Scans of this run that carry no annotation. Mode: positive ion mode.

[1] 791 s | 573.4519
# M/Z,rel_int
573.447,999
256.263,263
270.970,211
540.414,200
475.385,182
352.899,148
571.433,139
116.047,132
570.486,132
102.089,130
136.108,126
340.356,126
570.178,126
244.993,124

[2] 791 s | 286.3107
# M/Z,rel_int
286.310,999
284.297,350
113.135,123
284.334,123
206.085,115
110.107,113
105.066,93
217.108,89
117.065,85
272.128,83
220.869,81
218.912,79
271.108,79
241.090,77

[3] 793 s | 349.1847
# M/Z,rel_int
349.183,999
264.267,145
199.004,52
343.294,46
347.165,46
124.999,43
309.209,42
347.308,42
216.924,38
135.004,34
215.183,32
206.082,29
239.877,29
347.202,27

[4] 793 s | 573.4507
# M/Z,rel_int
573.448,999
256.261,279
257.266,273
476.382,161
270.971,130
283.211,118
301.993,118
475.377,116
534.035,115
571.498,112
150.124,110
530.440,108
200.951,99
351.122,98

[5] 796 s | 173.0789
# M/Z,rel_int
173.078,999
160.105,135
134.093,75
135.104,60
171.102,59
141.981,49

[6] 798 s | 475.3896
# M/Z,rel_int
475.385,999
473.246,184
472.254,89
473.103,69
172.116,40
270.978,29
116.054,28
310.312,28
200.955,25
311.316,24
283.286,23
472.477,20
184.886,17
472.121,17

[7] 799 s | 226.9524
# M/Z,rel_int
184.981,999
168.138,935
202.974,809
139.987,746
224.197,733
166.157,721
184.208,695
211.109,657
128.143,645
149.119,620
111.112,531
156.143,506
166.067,493
167.164,354

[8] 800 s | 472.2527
# M/Z,rel_int
472.253,999
172.115,928
135.000,357
116.055,332
469.359,290
310.305,201
107.054,198
318.868,195
117.057,191
150.124,188
203.005,188
346.235,175
284.032,172
469.389,172

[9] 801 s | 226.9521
# M/Z,rel_int
145.951,999
185.106,830
99.968,672
146.096,613
131.088,594
182.083,554
170.149,514
161.974,504
154.957,495
156.136,495
184.216,495
211.121,495
90.975,485
198.132,445

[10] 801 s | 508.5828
# M/Z,rel_int
508.580,999
487.279,53
360.322,48
465.316,47
270.974,46
167.007,43
218.924,43
297.274,42
370.870,42
506.572,42
151.131,42
257.299,42
254.282,41
468.235,40

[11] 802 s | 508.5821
# M/Z,rel_int
508.579,999
506.472,162
270.317,93
215.130,67
471.123,63
506.519,51
159.117,48
447.287,48
216.932,44
505.386,44
318.024,43
151.128,42
464.977,42
156.148,42

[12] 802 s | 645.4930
# M/Z,rel_int
645.490,999
643.595,148
173.077,131
340.357,121
642.528,98
471.104,85
643.531,67
158.966,60
334.305,60
325.212,59
151.138,58
338.184,58
642.603,58
445.160,57

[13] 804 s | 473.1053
# M/Z,rel_int
471.105,999
473.099,848
172.115,387
116.052,370
128.145,257
471.330,252
173.119,175
270.974,171
431.120,137
429.122,122
429.273,122
455.460,120
149.029,114
265.971,109

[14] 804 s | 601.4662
# M/Z,rel_int
601.464,999
150.127,178
599.514,79
298.315,79
135.002,70
599.481,61
116.049,53
226.951,50
136.110,40
284.297,39
304.298,38
132.966,38
328.944,37
561.359,37

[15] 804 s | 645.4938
# M/Z,rel_int
645.491,999
642.583,274
340.354,267
643.536,227
642.531,201
200.201,190
226.950,167
285.294,158
256.279,150
308.209,141
547.810,139
136.108,137
222.187,137
228.990,137

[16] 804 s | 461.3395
# M/Z,rel_int
459.323,999
461.338,519
226.944,278
135.102,254
226.965,223
323.874,213
326.912,206
393.208,203
423.326,203
206.889,199
242.285,199
459.424,196
173.129,192
270.312,182

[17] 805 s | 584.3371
# M/Z,rel_int
584.335,999
282.279,968
284.294,718
538.519,335
150.132,213
455.176,213
363.241,205
581.424,199
310.305,190
395.217,188
582.489,170
268.072,168
300.286,168
243.937,155

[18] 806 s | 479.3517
# M/Z,rel_int
479.349,999
477.332,555
226.953,214
476.432,186
447.375,144
243.286,138
311.326,131
139.114,127
157.097,127
301.219,125
303.150,118
450.466,118
163.037,116
277.983,114

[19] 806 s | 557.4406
# M/Z,rel_int
557.437,999
256.259,82
172.114,71
420.885,61
218.930,57
554.472,56
200.951,52
512.484,51
158.966,48
271.170,48
204.087,41
282.285,41
244.081,41
137.136,39

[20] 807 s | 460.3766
# M/Z,rel_int
460.374,999
172.117,341
419.302,338
458.308,247
393.210,216
446.815,216
446.349,205
304.916,202
185.127,188
394.211,188
456.369,181
418.388,178
197.967,174
457.452,171

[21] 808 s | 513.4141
# M/Z,rel_int
513.414,999
172.115,85
510.320,73
475.314,69
510.414,69
511.373,68
188.151,66
510.479,61
471.104,59
467.431,57
511.316,53
243.946,51
109.109,49
283.266,49

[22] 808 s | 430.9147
# M/Z,rel_int
226.951,999
429.305,180
321.240,152
163.151,150
428.316,148
228.957,141
128.143,134
388.322,125
179.082,120
362.938,120
429.354,120
158.965,113
428.428,113
233.114,111

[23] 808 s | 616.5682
# M/Z,rel_int
616.566,999
150.128,544
613.459,202
614.561,181
130.990,157
480.271,146
598.868,134
175.033,130
136.077,128
109.095,124
135.106,124
344.867,124
449.437,115
614.047,115

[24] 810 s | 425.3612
# M/Z,rel_int
425.360,999
243.122,49
360.375,45
384.328,43
315.254,42
355.180,42
423.438,41
139.133,39
295.243,39
222.069,38
226.950,37
422.441,37
285.251,36
218.924,34

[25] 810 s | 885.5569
# M/Z,rel_int
885.557,999
226.953,189
723.496,173
200.955,161
603.304,140
135.002,137
270.976,119
466.530,105
257.204,96
883.599,82
393.291,81
185.995,79
609.341,77
542.508,76

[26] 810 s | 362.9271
# M/Z,rel_int
226.949,999
158.965,251
322.261,142
228.954,134
344.966,119
227.950,113
305.153,106
348.160,102
361.332,102
361.150,98
282.990,89
296.862,83
280.295,81
360.322,77

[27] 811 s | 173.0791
# M/Z,rel_int
173.078,999
132.070,52
148.020,49
158.094,49
159.091,42
135.106,41
130.060,35
170.087,28
159.109,25

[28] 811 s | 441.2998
# M/Z,rel_int
441.298,999
421.347,82
297.305,54
356.182,54
439.365,52
229.153,48
283.204,47
248.231,46
439.238,45
419.046,44
259.125,43
423.359,43
438.504,42
439.334,42

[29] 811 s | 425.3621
# M/Z,rel_int
425.361,999
423.357,185
407.383,150
384.378,132
190.171,129
158.961,125
406.352,119
129.990,117
184.892,113
135.076,111
218.921,109
241.090,107
215.183,103
241.189,103

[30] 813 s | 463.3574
# M/Z,rel_int
463.355,999
461.339,135
242.283,103
461.394,36
420.273,32
337.185,30
270.317,29
218.927,29
155.120,28
158.962,27
295.164,27
226.944,27
407.370,26
260.948,26

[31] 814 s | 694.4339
# M/Z,rel_int
424.140,999
694.432,960
426.135,630
425.144,525
158.962,257
399.160,225
150.128,223
692.485,210
396.146,208
226.952,197
216.922,165
484.975,163
159.974,146
329.280,146

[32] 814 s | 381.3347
# M/Z,rel_int
381.333,999
352.141,76
125.122,74
241.069,71
375.210,67
226.953,63
243.936,61
184.889,59
349.148,59
175.964,58
158.961,57
187.117,56
349.278,53
379.292,53

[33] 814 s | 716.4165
# M/Z,rel_int
716.415,999
226.957,202
136.119,183
338.351,150
713.599,150
591.483,135
270.973,133
275.259,133
158.959,131
151.135,126
580.873,126
713.915,126
714.600,126
714.688,126

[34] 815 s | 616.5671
# M/Z,rel_int
616.564,999
150.128,160
173.079,158
152.998,85
379.920,82
200.953,80
613.574,76
614.478,75
265.965,70
158.963,69
332.280,68
613.612,67
203.175,65
205.040,64

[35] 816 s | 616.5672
# M/Z,rel_int
616.565,999
614.403,244
614.566,228
614.477,212
173.078,182
150.128,163
310.317,136
118.060,95
123.117,87
172.123,85
371.173,83
344.194,81
287.197,80
613.466,80

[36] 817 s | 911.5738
# M/Z,rel_int
494.564,999
495.562,223
911.585,171
496.573,109
631.327,104
226.952,97
749.525,77
335.215,72
176.937,64
537.296,61
612.420,60
338.056,58
370.874,57
490.333,57

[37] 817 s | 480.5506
# M/Z,rel_int
441.297,999
480.546,254
442.299,234
478.438,66
315.154,65
478.327,58
439.142,57
216.926,51
440.138,50
226.950,48
442.138,48
187.131,45
443.310,45
185.884,43

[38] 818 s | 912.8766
# M/Z,rel_int
494.565,999
495.569,704
226.955,241
496.570,161
217.102,141
132.991,96
463.330,96
233.080,92
354.895,90
531.926,85
630.513,83
312.965,82
660.537,80
566.894,79

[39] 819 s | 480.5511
# M/Z,rel_int
441.297,999
442.302,310
480.549,147
478.332,145
478.439,114
216.923,104
441.140,67
311.310,51
135.011,48
196.014,48
172.123,46
217.106,42
442.372,42
243.942,41

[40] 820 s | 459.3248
# M/Z,rel_int
459.323,999
457.311,968
226.953,640
302.183,385
181.157,380
235.102,312
237.120,312
421.370,312
255.187,307
184.978,291
320.153,286
341.320,286
457.235,281
330.191,276

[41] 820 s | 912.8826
# M/Z,rel_int
494.563,999
495.566,348
496.561,197
909.708,103
226.953,100
217.105,88
910.698,86
910.745,78
157.152,71
757.517,69
452.394,66
402.161,64
377.074,58
776.812,58

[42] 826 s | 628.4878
# M/Z,rel_int
560.496,999
150.125,408
561.501,319
226.944,280
173.077,227
626.570,196
256.264,191
626.430,153
175.086,140
625.535,140
135.005,128
464.518,126
393.220,119
202.994,111

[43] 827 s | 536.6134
# M/Z,rel_int
264.268,999
536.615,521
520.507,441
282.280,381
534.506,221
521.515,212
533.316,159
533.393,159
158.964,142
252.274,119
268.309,118
96.087,115
284.288,105
503.506,101

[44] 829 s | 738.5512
# M/Z,rel_int
738.550,999
173.078,358
150.127,223
158.965,153
736.624,138
484.331,125
736.660,104
735.648,98
226.950,97
341.030,83
547.503,82
735.479,82
281.977,81
256.270,72

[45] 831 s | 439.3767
# M/Z,rel_int
439.375,999
437.235,205
437.355,98
184.887,86
216.919,62
373.143,60
423.257,54
137.131,52
341.247,52
136.001,51
185.895,49
398.380,48
437.201,48
290.108,45

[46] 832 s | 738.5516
# M/Z,rel_int
738.551,999
150.127,732
173.078,644
722.578,190
735.624,181
737.019,179
736.647,177
736.432,172
430.907,170
208.946,166
419.331,151
174.079,142
151.140,140
239.169,136

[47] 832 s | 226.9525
# M/Z,rel_int
143.956,999
111.118,921
161.966,827
128.141,812
195.104,796
186.979,749
158.965,734
185.106,734
212.125,702
170.097,687
185.214,593
225.134,453
155.043,359

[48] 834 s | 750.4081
# M/Z,rel_int
709.381,999
710.385,530
711.377,454
712.383,224
748.536,84
693.365,76
695.361,73
173.078,71
695.322,68
750.401,67
748.668,60
747.574,58
286.971,54
747.526,54

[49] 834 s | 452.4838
# M/Z,rel_int
452.481,999
256.262,182
228.229,125
257.264,124
420.754,111
88.073,103
100.076,97
450.367,94
147.113,92
410.054,91
448.728,91
450.443,91
136.008,83
314.985,83

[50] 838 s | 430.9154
# M/Z,rel_int
226.949,999
158.963,248
428.251,231
429.320,202
362.924,191
150.132,148
137.042,144
190.118,129
389.922,125
415.289,121
283.314,114
385.342,114
267.206,106
152.022,104

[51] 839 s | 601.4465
# M/Z,rel_int
601.438,999
405.294,470
599.474,310
599.546,310
362.916,298
150.128,254
172.112,209
270.983,172
406.308,166
557.476,164
598.451,150
165.042,144
464.547,144
598.536,142

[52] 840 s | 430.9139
# M/Z,rel_int
226.950,999
227.955,179
158.964,140
236.159,135
428.235,125
231.100,123
288.145,122
288.175,118
90.977,108
429.319,106
386.977,104
184.889,99
197.004,97
350.186,93

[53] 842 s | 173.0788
# M/Z,rel_int
173.078,999
158.097,54
103.052,53
133.076,48
142.074,41
146.094,38
160.110,37
171.093,32
134.097,29
145.073,27
143.906,24

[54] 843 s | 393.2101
# M/Z,rel_int
393.210,999
226.947,140
158.966,131
352.256,110
150.124,102
132.986,88
265.971,85
200.949,79
319.217,79
367.295,70
120.987,66
172.112,65
268.972,62
219.089,60

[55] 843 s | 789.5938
# M/Z,rel_int
789.589,999
150.126,556
226.953,344
151.131,209
722.553,185
709.387,173
464.516,169
518.984,166
158.963,160
472.911,160
175.070,151
786.017,149
374.366,142
173.079,140

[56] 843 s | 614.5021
# M/Z,rel_int
614.496,999
312.324,896
150.127,355
136.111,183
313.328,164
611.448,159
311.303,133
282.281,123
149.121,109
612.454,107
612.317,101
102.091,100
283.282,100
612.644,100

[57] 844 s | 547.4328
# M/Z,rel_int
547.434,999
150.124,660
226.956,467
545.547,387
544.477,365
545.491,339
366.997,317
222.101,295
545.387,282
508.536,277
351.047,273
509.367,264
196.110,255
210.182,255

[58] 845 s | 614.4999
# M/Z,rel_int
312.324,999
614.497,558
150.126,243
313.329,155
282.275,113
135.004,104
612.479,101
612.438,99
270.974,77
611.525,68
283.277,67
567.567,66
135.106,61
299.260,61

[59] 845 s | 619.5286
# M/Z,rel_int
617.570,999
616.568,934
619.524,892
617.481,855
313.329,813
540.008,734
475.992,604
312.324,572
616.491,567
150.130,553
577.381,437
617.467,400
393.970,353
558.004,349

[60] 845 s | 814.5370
# M/Z,rel_int
150.127,999
814.533,215
184.076,181
354.902,136
151.133,121
471.328,89
526.455,85
270.984,82
489.350,82
811.539,81
202.991,77
256.967,77
148.110,75
676.887,75

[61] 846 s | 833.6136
# M/Z,rel_int
833.605,999
150.126,641
795.463,276
172.114,265
796.448,263
490.862,214
430.931,206
379.935,203
261.151,198
203.133,187
229.132,181
829.548,181
408.219,171
794.465,168

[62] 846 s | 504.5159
# M/Z,rel_int
504.512,999
463.358,659
462.345,523
461.340,390
465.366,383
193.171,223
248.944,220
142.161,216
284.297,210
284.324,195
485.389,192
270.987,179
162.047,176
172.115,173

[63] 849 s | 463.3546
# M/Z,rel_int
463.351,999
242.272,429
461.489,386
461.339,293
256.929,254
140.017,250
461.377,242
383.361,226
394.211,222
295.212,219
261.128,211
403.260,211
422.354,211
334.912,207

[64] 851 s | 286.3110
# M/Z,rel_int
286.310,999
273.888,145
135.000,127
239.149,127
217.099,124
219.060,110
284.287,110
261.235,106
116.103,91
268.300,84
184.889,77
268.262,73
218.926,38

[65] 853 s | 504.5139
# M/Z,rel_int
504.513,999
463.350,278
502.332,182
465.308,159
502.527,152
147.119,150
431.288,150
464.356,139
456.821,137
172.115,128
278.279,128
189.165,124
240.257,124
136.112,122

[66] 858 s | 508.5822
# M/Z,rel_int
508.580,999
506.523,118
506.480,112
505.424,84
270.317,78
256.306,67
464.355,51
372.966,48
135.003,45
151.966,44
284.290,44
489.391,44
240.272,42
284.323,42

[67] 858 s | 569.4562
# M/Z,rel_int
471.344,999
569.456,548
158.964,254
362.925,227
486.374,213
150.128,178
226.950,176
472.348,152
175.074,151
567.574,144
527.417,140
430.904,125
300.291,124
522.573,110

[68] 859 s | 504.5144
# M/Z,rel_int
504.513,999
199.183,417
501.539,309
270.309,298
464.355,287
502.435,287
461.346,278
463.362,221
230.251,187
437.225,179
173.075,173
467.325,173
436.370,170
176.109,167

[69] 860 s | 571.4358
# M/Z,rel_int
571.431,999
471.345,889
486.369,528
569.453,495
472.346,337
150.128,267
175.072,231
268.299,158
487.371,157
129.989,151
256.270,137
568.548,126
473.339,123
284.293,120

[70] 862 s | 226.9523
# M/Z,rel_int
158.963,999
111.116,799
141.051,755
140.975,744
167.190,744
170.081,733
184.093,733
211.139,677
128.148,655
183.089,633
90.983,621
225.139,600
139.145,588
184.949,588

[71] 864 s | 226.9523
# M/Z,rel_int
184.205,999
195.091,914
90.981,744
107.086,691
166.157,659
105.071,606
98.960,595
167.180,595
114.088,584
198.114,584
156.141,574
158.963,574
210.126,574
170.087,553

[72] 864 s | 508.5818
# M/Z,rel_int
508.582,999
505.432,177
199.182,134
506.465,114
506.431,91
200.182,81
469.353,69
256.300,68
254.244,65
505.524,59
236.150,57
284.334,49
463.392,49
272.257,48

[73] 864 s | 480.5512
# M/Z,rel_int
480.551,999
478.447,164
477.402,101
477.491,96
478.342,92
227.956,83
260.088,83
271.318,78
217.104,75
283.322,75
449.100,74
242.284,72
222.957,71
135.118,69

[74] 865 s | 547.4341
# M/Z,rel_int
359.202,999
547.432,451
299.177,271
360.203,270
361.195,250
545.366,228
491.373,215
544.489,212
507.358,199
545.503,179
545.457,165
447.383,124
506.180,124
111.026,117

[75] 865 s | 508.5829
# M/Z,rel_int
508.580,999
254.247,116
256.293,105
505.439,94
506.472,90
282.280,82
256.264,80
226.223,65
300.293,53
506.566,49
140.147,44
176.942,44
238.256,44
254.289,44

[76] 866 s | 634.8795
# M/Z,rel_int
150.127,999
226.951,740
158.965,300
362.927,274
632.594,238
151.129,209
631.588,195
173.077,182
631.464,176
595.433,168
430.917,166
574.525,147
264.069,143
632.512,135

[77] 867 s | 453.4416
# M/Z,rel_int
453.438,999
240.231,350
212.199,223
451.368,223
268.271,217
241.232,185
242.248,165
212.230,131
196.201,127
214.217,127
381.306,125
315.940,116
317.197,116
385.190,114

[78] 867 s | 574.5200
# M/Z,rel_int
574.519,999
572.523,370
150.126,354
533.469,161
184.981,131
536.590,131
571.474,123
571.440,119
151.129,116
349.181,114
571.204,103
572.425,103
136.112,102
537.409,98

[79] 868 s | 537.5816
# M/Z,rel_int
537.577,999
284.292,405
285.297,113
265.962,104
535.521,90
534.474,79
535.482,77
282.316,68
172.122,52
286.295,51
150.132,49
200.957,46
497.367,41
149.116,39

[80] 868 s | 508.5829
# M/Z,rel_int
508.580,999
254.248,175
255.253,158
272.253,94
226.950,64
506.568,60
505.515,55
506.476,54
310.308,53
381.329,53
257.305,50
506.516,49
273.261,48
470.287,48

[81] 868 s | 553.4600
# M/Z,rel_int
553.457,999
550.625,638
551.630,569
534.543,109
150.128,108
551.527,96
550.525,93
298.346,84
352.895,76
463.252,73
191.061,72
226.947,66
406.298,65
116.051,61

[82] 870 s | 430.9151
# M/Z,rel_int
226.952,999
158.965,116
150.127,115
333.235,72
362.910,66
398.172,64
227.949,62
428.250,61
426.362,60
428.316,57
202.087,53
345.173,51
228.957,49
229.991,49

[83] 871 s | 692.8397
# M/Z,rel_int
150.127,999
226.949,247
690.786,230
362.924,215
690.710,208
420.888,189
216.925,174
689.688,159
150.147,157
151.130,155
430.915,142
533.495,134
382.358,130
432.927,128

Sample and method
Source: Streptococcus gordonii
MS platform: maXis
Material: biofilm extract
Title: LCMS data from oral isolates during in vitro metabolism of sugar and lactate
